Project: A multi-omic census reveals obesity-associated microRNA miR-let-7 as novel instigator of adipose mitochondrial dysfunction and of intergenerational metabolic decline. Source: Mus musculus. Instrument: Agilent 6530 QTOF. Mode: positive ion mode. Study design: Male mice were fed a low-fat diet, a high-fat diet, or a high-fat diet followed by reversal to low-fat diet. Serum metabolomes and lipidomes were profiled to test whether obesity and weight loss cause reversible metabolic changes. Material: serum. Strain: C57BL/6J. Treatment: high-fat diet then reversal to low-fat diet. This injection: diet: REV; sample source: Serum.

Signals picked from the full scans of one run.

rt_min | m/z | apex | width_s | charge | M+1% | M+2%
1.92 | 204.977 | 9.1e2 | 3 | - | - | -
1.92 | 164.995 | 9.0e2 | 3 | - | - | -
1.93 | 351.091 | 2.8e3 | 3 | - | - | -
1.93 | 275.051 | 1.9e3 | 2 | - | - | -
1.93 | 285.002 | 1.6e3 | 3 | - | - | -
1.93 | 231.071 | 1.3e3 | 2 | - | - | -
1.93 | 184.025 | 1.1e3 | 5 | - | - | -
1.93 | 174.954 | 1.1e3 | 5 | - | - | -
1.93 | 147.024 | 9.7e2 | 3 | - | - | -
1.93 | 306.062 | 7.8e2 | 2 | - | - | -
1.93 | 113.964 | 2.2e3 | 4 | - | - | -
1.93 | 200.088 | 1.6e3 | 3 | - | - | -
1.93 | 184.029 | 1.1e3 | 2 | - | - | -
1.93 | 162.996 | 8.9e2 | 3 | - | - | -
1.94 | 69.035 | 1.0e3 | 4 | - | - | -
1.94 | 221.026 | 1.0e3 | 3 | - | - | -
1.94 | 133.009 | 1.0e3 | 1 | - | - | -
1.94 | 85.029 | 7.3e2 | 10 | - | - | -
1.94 | 142.954 | 7.1e2 | 3 | - | - | -
1.95 | 175.018 | 2.9e3 | 4 | - | - | -
1.95 | 147.111 | 1.2e3 | 4 | - | - | -
1.95 | 188.049 | 1.2e3 | 5 | - | - | -
1.95 | 90.508 | 9.4e2 | 3 | - | - | -
1.95 | 186.076 | 8.6e2 | 3 | - | - | -
1.95 | 194.120 | 8.0e2 | 3 | - | - | -
1.95 | 219.043 | 7.0e2 | 4 | - | - | -
1.95 | 441.294 | 6.8e2 | 8 | - | - | -
1.95 | 158.080 | 1.5e3 | 3 | - | - | -
1.95 | 178.123 | 1.2e3 | 15 | - | - | -
1.96 | 139.967 | 7.1e2 | 3 | - | - | -
1.97 | 440.233 | 1.3e3 | 3 | - | - | -
1.97 | 366.131 | 1.1e3 | 4 | - | - | -
1.97 | 329.140 | 8.3e2 | 4 | - | - | -
1.98 | 154.084 | 4.1e3 | 3 | - | - | -
1.98 | 353.094 | 1.9e3 | 3 | - | - | -
1.98 | 448.212 | 1.8e3 | 3 | - | - | -
1.98 | 216.055 | 1.5e3 | 4 | - | - | -
1.98 | 432.240 | 1.3e3 | 4 | - | - | -
1.98 | 549.345 | 1.1e3 | 2 | - | - | -
1.98 | 317.119 | 1.1e3 | 3 | - | - | -
